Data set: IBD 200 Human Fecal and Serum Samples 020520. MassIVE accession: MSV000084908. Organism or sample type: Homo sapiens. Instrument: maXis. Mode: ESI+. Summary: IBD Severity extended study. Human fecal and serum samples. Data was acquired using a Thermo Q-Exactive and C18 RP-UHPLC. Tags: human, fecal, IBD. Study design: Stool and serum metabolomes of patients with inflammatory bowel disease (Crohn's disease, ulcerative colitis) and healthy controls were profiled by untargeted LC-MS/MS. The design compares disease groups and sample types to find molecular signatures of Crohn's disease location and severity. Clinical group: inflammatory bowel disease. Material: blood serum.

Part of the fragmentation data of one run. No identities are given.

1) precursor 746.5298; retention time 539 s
Product m/z, height
67.054, 3
95.085, 7
121.100, 3
129.066, 3
131.086, 3
145.099, 3
149.130, 4
164.008, 5
171.115, 3
184.072, 100
185.075, 5
185.133, 3
203.179, 7
269.225, 3
279.271, 3
305.281, 3
306.281, 2
361.273, 60
362.276, 10
387.291, 9
390.275, 17
391.274, 2
484.283, 3
601.518, 6
602.521, 15
603.530, 9
604.546, 3
605.490, 4
605.544, 6
606.559, 3
609.522, 6
610.533, 5
703.468, 10
704.474, 4
705.470, 2
744.586, 2

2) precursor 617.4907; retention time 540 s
Product m/z, height
73.048, 7
138.053, 10
144.076, 5
168.068, 6
184.073, 9
195.061, 5
264.269, 29
291.151, 7
333.941, 5
335.218, 9
337.236, 30
338.237, 8
339.249, 51
340.256, 10
351.956, 11
355.070, 7
356.073, 10
357.062, 12
393.967, 7
413.983, 11
415.971, 28
455.990, 19
475.995, 15
477.990, 53
478.979, 15
520.503, 6
540.005, 100
555.367, 6
558.021, 33
615.454, 63

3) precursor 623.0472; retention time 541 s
Product m/z, height
289.941, 7
331.956, 7
393.973, 15
413.978, 10
415.980, 6
455.985, 18
457.986, 9
475.987, 9
477.988, 40
540.006, 100
541.004, 15
558.013, 27

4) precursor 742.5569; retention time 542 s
Product m/z, height
86.099, 3
89.058, 2
125.000, 4
147.100, 3
164.006, 5
165.098, 3
184.072, 100
185.077, 7
191.130, 3
193.125, 2
217.946, 2
237.105, 2
259.152, 2
265.252, 3
340.291, 3
463.219, 3
479.345, 3
511.311, 2
557.516, 3
582.266, 2
601.520, 36
602.524, 11
603.530, 10
605.546, 3
606.551, 2
703.466, 11
704.472, 2
740.555, 3

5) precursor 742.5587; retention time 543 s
Product m/z, height
86.096, 2
87.044, 2
87.082, 4
89.060, 2
107.085, 2
147.116, 2
184.071, 100
185.073, 4
193.134, 3
222.164, 2
233.813, 2
249.162, 2
262.218, 2
265.254, 3
306.278, 2
311.150, 2
321.861, 2
337.283, 4
417.242, 2
463.218, 3
478.273, 2
583.509, 2
591.394, 3
599.514, 2
601.517, 37
602.522, 15
603.530, 14
604.538, 6
605.498, 3
605.541, 4
683.507, 3
703.467, 5
704.476, 2
742.553, 3

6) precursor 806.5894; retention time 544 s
Product m/z, height
86.096, 4
146.981, 9
184.072, 100
185.075, 4
621.485, 2
623.502, 5
624.509, 3
625.518, 6
745.473, 2
747.495, 5
748.492, 2
749.510, 5
750.505, 2
804.556, 3

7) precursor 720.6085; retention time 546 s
Product m/z, height
83.051, 2
89.060, 4
91.053, 2
107.088, 2
109.099, 3
117.069, 2
119.086, 3
121.104, 3
125.000, 2
125.096, 2
129.054, 3
133.099, 5
135.115, 2
145.098, 3
147.101, 2
151.149, 2
161.115, 2
177.106, 3
184.072, 100
185.073, 5
197.117, 4
203.178, 5
222.150, 3
279.267, 2
361.273, 41
362.275, 8
364.263, 10
365.273, 3
430.266, 3
530.081, 2
542.488, 4
576.508, 4
583.514, 3
651.373, 2
661.442, 4
720.601, 2

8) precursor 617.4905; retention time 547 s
Product m/z, height
123.082, 5
125.989, 6
269.925, 5
331.951, 9
335.219, 11
337.235, 48
338.239, 16
339.248, 39
340.253, 9
395.957, 5
413.972, 5
415.974, 11
455.987, 12
475.990, 16
477.988, 27
540.005, 100
558.014, 28
615.464, 29

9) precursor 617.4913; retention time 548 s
Product m/z, height
89.059, 5
120.964, 4
184.070, 5
197.138, 4
248.975, 5
267.935, 6
269.937, 6
287.941, 5
329.957, 5
337.230, 42
338.235, 16
339.249, 45
340.255, 5
349.970, 6
351.956, 5
393.971, 11
413.977, 5
415.969, 12
416.945, 7
455.987, 26
457.984, 8
475.988, 19
477.990, 28
540.006, 100
558.018, 28
602.010, 6
615.454, 43

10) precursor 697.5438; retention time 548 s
Product m/z, height
86.095, 15
87.041, 4
89.060, 4
101.060, 4
103.075, 4
146.981, 20
147.099, 5
177.108, 4
184.071, 24
235.134, 5
315.174, 3
407.165, 4
431.262, 4
492.478, 9
493.480, 5
514.460, 98
515.463, 36
516.466, 7
638.451, 100
639.455, 39
640.457, 6

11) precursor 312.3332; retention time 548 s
Product m/z, height
81.068, 25
88.075, 60
93.071, 42
95.083, 33
102.090, 100
114.092, 25
121.099, 21
130.122, 31
144.137, 24
172.167, 27
242.247, 26

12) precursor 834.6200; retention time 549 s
Product m/z, height
86.096, 6
125.001, 3
146.980, 8
184.072, 100
185.076, 10
627.543, 3
638.459, 3
649.520, 8
650.522, 2
650.580, 4
651.529, 5
651.576, 4
652.542, 5
652.596, 6
653.598, 2
697.530, 3
773.513, 6
774.518, 5
774.572, 13
775.527, 13
776.528, 3
776.596, 12
777.593, 8
778.539, 3
832.580, 12

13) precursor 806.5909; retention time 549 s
Product m/z, height
86.095, 2
146.981, 5
184.072, 100
185.076, 5
625.515, 3
747.495, 2
749.512, 4

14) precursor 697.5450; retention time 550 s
Product m/z, height
86.094, 4
135.116, 3
146.981, 9
159.137, 3
164.989, 4
182.150, 3
184.072, 24
213.106, 4
224.135, 3
231.136, 4
311.271, 3
311.299, 4
339.295, 3
360.323, 4
409.185, 3
492.480, 6
514.461, 100
515.464, 30
516.468, 6
517.488, 3
638.454, 75
639.458, 26
640.460, 8
658.070, 3
694.620, 3
695.352, 3
695.625, 4

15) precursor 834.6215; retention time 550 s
Product m/z, height
86.097, 2
146.981, 4
184.072, 100
185.075, 6
638.450, 2
649.518, 4
650.526, 3
650.590, 5
651.527, 5
651.587, 2
652.533, 3
652.593, 4
697.527, 3
771.492, 2
773.512, 8
774.492, 3
774.573, 7
775.525, 6
775.579, 5
776.589, 9
777.600, 4
778.607, 2
830.563, 4
832.585, 15

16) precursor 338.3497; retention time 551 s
Product m/z, height
67.054, 19
69.069, 90
71.085, 16
72.043, 14
72.080, 12
79.054, 19
81.069, 45
82.064, 17
83.048, 18
83.085, 100
85.101, 18
86.059, 32
86.095, 22
93.070, 66
95.047, 12
95.084, 79
97.064, 41
97.100, 73
100.075, 61
107.084, 55
109.101, 55
111.079, 52
111.117, 19
114.090, 23
121.100, 37
123.116, 13
125.092, 15
128.107, 22
135.115, 43
149.131, 37
163.147, 14
184.072, 26
236.237, 17
237.218, 13
296.334, 18
321.313, 11

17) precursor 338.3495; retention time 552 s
Product m/z, height
67.054, 16
69.070, 85
71.085, 22
72.044, 11
72.080, 15
79.054, 28
81.069, 49
83.048, 13
83.085, 100
85.101, 13
86.059, 24
86.096, 13
91.054, 12
93.069, 60
95.085, 72
97.064, 55
97.100, 77
98.103, 9
100.075, 46
107.085, 54
109.100, 34
111.079, 44
111.116, 21
114.090, 29
121.100, 59
123.115, 11
125.095, 23
128.106, 16
135.115, 56
139.110, 16
142.122, 10
149.131, 24
153.126, 8
163.147, 11
167.141, 8
296.331, 14

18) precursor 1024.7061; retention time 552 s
Product m/z, height
264.267, 13
502.497, 11
503.504, 7
520.510, 100
521.511, 30
522.521, 10
538.521, 11
539.525, 4
682.561, 10
683.573, 3
700.549, 2
701.593, 2
808.573, 3
809.570, 2
828.553, 3
844.612, 5
1006.669, 17
1007.669, 7
1008.677, 5
1009.715, 2

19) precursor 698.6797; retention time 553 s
Product m/z, height
146.981, 5
184.072, 22
360.322, 100
361.327, 18
362.329, 3
514.458, 14
515.464, 5
638.451, 15
639.454, 4

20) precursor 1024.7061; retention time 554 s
Product m/z, height
264.270, 16
502.502, 14
503.499, 6
520.512, 100
521.512, 39
538.513, 6
682.578, 6
808.575, 8
808.636, 4
809.596, 5
828.551, 6
829.554, 6
844.614, 8
1006.663, 15
1007.672, 10

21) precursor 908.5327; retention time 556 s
Product m/z, height
133.079, 6
184.074, 14
286.988, 9
305.980, 100
306.980, 22
478.327, 7
537.254, 6
562.275, 7
782.565, 6
809.595, 5
828.563, 6
876.591, 8
906.497, 22

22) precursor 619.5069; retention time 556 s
Product m/z, height
57.072, 2
125.990, 3
208.971, 3
245.934, 3
248.979, 2
287.947, 2
289.941, 6
331.953, 7
337.233, 16
339.249, 64
340.257, 12
341.253, 3
351.954, 4
353.952, 3
373.966, 3
374.029, 3
391.980, 4
393.965, 8
395.963, 3
411.974, 2
413.977, 8
414.982, 2
415.969, 7
455.989, 11
457.981, 4
475.990, 17
477.990, 25
540.007, 100
541.007, 10
558.014, 28
559.018, 4
617.476, 49

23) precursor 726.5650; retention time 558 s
Product m/z, height
83.087, 3
86.094, 3
99.115, 7
107.087, 4
124.998, 4
133.086, 12
136.084, 3
146.979, 3
175.144, 6
184.073, 100
185.075, 4
203.177, 7
213.110, 7
234.158, 3
263.233, 3
279.269, 7
331.284, 3
361.271, 32
362.277, 7
364.260, 10
366.225, 4
487.323, 3
540.469, 10
541.479, 6
542.492, 6
583.507, 6
585.525, 46
586.063, 3
586.528, 14
664.460, 6
665.470, 7
666.482, 5
668.512, 4
669.508, 4
723.546, 8
724.529, 5

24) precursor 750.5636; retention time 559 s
Product m/z, height
86.096, 4
89.059, 3
91.053, 4
93.069, 2
95.087, 2
107.086, 3
109.102, 2
119.084, 4
123.114, 2
133.085, 6
157.097, 4
164.005, 3
165.099, 3
184.071, 100
185.075, 12
203.177, 4
204.185, 3
269.227, 4
292.299, 3
305.285, 3
361.273, 60
362.277, 16
363.277, 3
387.286, 5
388.287, 2
390.279, 13
391.279, 7
568.500, 2
609.521, 8
610.528, 4
611.535, 2
705.488, 2
747.526, 2
747.557, 3
748.526, 5
748.563, 4

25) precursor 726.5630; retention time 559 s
Product m/z, height
71.084, 2
85.100, 2
86.095, 3
97.068, 3
103.076, 2
109.099, 2
113.133, 6
121.100, 4
125.131, 2
127.143, 2
133.086, 6
157.101, 3
179.112, 2
184.072, 100
203.181, 4
330.279, 4
361.273, 17
362.278, 7
364.256, 7
365.262, 3
540.476, 26
541.473, 16
542.479, 2
585.524, 40
586.530, 20
587.528, 5
664.467, 24
665.476, 13
666.485, 8
667.484, 2
668.503, 3
680.467, 2
685.433, 3
710.945, 2
723.545, 13
724.542, 9

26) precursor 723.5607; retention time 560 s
Product m/z, height
85.100, 3
86.094, 6
89.060, 5
91.051, 3
103.074, 5
105.068, 3
119.083, 5
133.087, 3
135.117, 4
146.980, 10
155.174, 3
169.192, 4
184.072, 100
185.076, 15
203.176, 9
266.288, 4
279.268, 8
308.188, 3
330.275, 4
361.273, 22
364.262, 8
500.312, 3
507.367, 3
540.475, 82
541.477, 25
542.492, 9
585.523, 54
586.528, 10
587.533, 5
664.469, 67
665.472, 21
666.479, 10
667.490, 3
680.466, 3
720.558, 3
720.592, 6

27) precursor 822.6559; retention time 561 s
Product m/z, height
86.096, 4
89.058, 2
133.085, 4
146.979, 3
184.072, 100
185.077, 8
186.077, 3
305.976, 5
478.330, 2
502.332, 3
645.487, 14
759.533, 6
760.541, 6
764.602, 3
769.475, 6
808.585, 2
818.606, 6
819.607, 4
820.650, 4

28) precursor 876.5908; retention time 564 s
Product m/z, height
133.086, 8
184.073, 100
374.230, 8
502.324, 8
503.322, 5
504.319, 11
578.347, 5
625.532, 6
626.532, 7
697.536, 5
749.509, 30
750.518, 8
759.545, 7
805.558, 6
807.588, 5
808.580, 64
809.606, 22
810.601, 10
864.564, 6
873.641, 8

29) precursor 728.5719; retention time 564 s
Product m/z, height
71.085, 5
85.100, 6
99.117, 3
184.072, 100
185.074, 8
270.226, 2
330.278, 3
337.272, 6
338.276, 2
339.286, 3
361.270, 2
362.278, 3
541.480, 7
542.485, 7
585.524, 29
586.528, 18
587.535, 3
665.470, 3
666.490, 4
668.501, 3
725.542, 3

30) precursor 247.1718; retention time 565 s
Product m/z, height
76.934, 6
107.059, 17
124.085, 100
125.089, 5
148.085, 25

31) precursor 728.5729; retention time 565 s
Product m/z, height
71.084, 3
85.101, 8
86.097, 3
89.059, 3
95.084, 3
99.114, 4
131.084, 2
133.084, 3
145.100, 2
146.985, 2
147.100, 3
155.181, 4
159.139, 2
184.072, 100
185.076, 4
244.167, 3
330.276, 4
337.272, 16
338.274, 3
339.287, 3
362.279, 4
390.276, 2
392.294, 2
425.171, 2
541.479, 6
542.490, 5
544.520, 3
585.522, 48
586.525, 16
587.533, 7
665.471, 4
666.478, 7
685.444, 4
725.553, 4

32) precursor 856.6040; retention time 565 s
Product m/z, height
103.075, 8
133.087, 4
145.123, 5
177.115, 4
184.072, 100
185.074, 7
294.179, 4
295.146, 4
305.975, 4
460.944, 4
671.494, 4
672.492, 5
673.512, 12
674.521, 4
712.539, 4
723.475, 4
795.472, 4
796.503, 5
797.504, 14
798.516, 7
808.592, 5
852.550, 5
852.668, 6
853.558, 6
853.715, 4
854.572, 16
854.627, 12

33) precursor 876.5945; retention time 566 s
Product m/z, height
146.981, 6
184.072, 100
186.079, 4
305.981, 5
357.207, 5
502.329, 4
603.537, 5
625.432, 5
625.518, 8
661.186, 4
664.479, 5
749.503, 13
750.524, 4
806.567, 9
807.562, 4
808.587, 76
809.588, 39
809.641, 9
810.597, 6
817.536, 5
874.539, 9

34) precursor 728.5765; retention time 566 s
Product m/z, height
71.084, 6
85.101, 4
109.100, 3
155.179, 3
184.072, 100
185.076, 4
331.278, 2
337.273, 19
338.265, 2
339.288, 4
340.287, 2
397.272, 2
542.481, 5
543.490, 3
585.522, 34
586.528, 21
587.530, 5
665.462, 2
666.479, 3
668.494, 2
685.427, 6
725.544, 2

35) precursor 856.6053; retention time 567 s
Product m/z, height
85.066, 4
86.095, 7
125.000, 4
184.072, 100
185.074, 8
255.117, 3
264.268, 24
275.967, 3
279.174, 3
282.280, 3
305.987, 3
367.179, 4
372.228, 4
490.499, 5
502.494, 12
520.509, 43
573.438, 3
603.541, 4
651.539, 4
671.510, 8
673.518, 16
674.521, 4
675.535, 3
677.547, 3
723.538, 8
790.571, 4
795.508, 3
796.485, 5
797.510, 25
797.587, 4
798.522, 9
799.523, 4
844.617, 8
854.577, 10
854.631, 7

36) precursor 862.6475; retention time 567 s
Product m/z, height
184.073, 13
252.268, 4
264.268, 68
265.271, 18
266.278, 3
282.278, 9
490.498, 5
502.498, 20
503.500, 6
504.511, 3
520.508, 100
521.513, 37
522.518, 6
603.534, 6
604.550, 4
749.518, 2
808.586, 7
844.616, 16
845.617, 10
846.622, 4

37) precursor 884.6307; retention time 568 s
Product m/z, height
177.107, 25
184.075, 42
232.137, 17
283.018, 100
284.000, 33
305.982, 70
603.532, 38
623.502, 21
627.537, 36
818.605, 26
823.656, 23
828.564, 37
830.562, 19
881.469, 23
882.504, 36

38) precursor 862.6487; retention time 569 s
Product m/z, height
184.072, 6
252.268, 2
264.267, 57
265.272, 10
282.280, 6
490.499, 4
502.497, 20
503.504, 4
504.514, 2
520.509, 100
521.512, 38
522.515, 5
538.517, 2
603.535, 5
682.560, 2
808.586, 6
809.592, 2
844.618, 19
845.618, 10
846.623, 3

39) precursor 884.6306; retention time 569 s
Product m/z, height
117.089, 20
184.075, 87
283.021, 100
284.017, 20
285.997, 24
305.981, 80
306.993, 22
502.331, 34
506.366, 23
603.544, 54
625.529, 33
627.540, 43
818.597, 50
823.668, 26
828.545, 22
881.489, 21
882.493, 50

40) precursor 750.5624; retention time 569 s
Product m/z, height
81.068, 3
93.069, 4
95.082, 4
97.101, 3
107.086, 3
119.083, 6
120.965, 5
125.131, 4
133.095, 4
141.165, 3
145.100, 4
164.009, 3
184.072, 100
185.076, 6
279.268, 3
292.301, 3
307.298, 3
330.279, 4
356.290, 3
359.257, 14
360.260, 5
361.272, 32
362.275, 8
363.287, 4
364.262, 10
387.286, 30
388.291, 8
390.277, 4
609.516, 6
610.518, 4
611.540, 39
612.545, 16
613.544, 4
705.472, 5
747.594, 5
748.529, 6
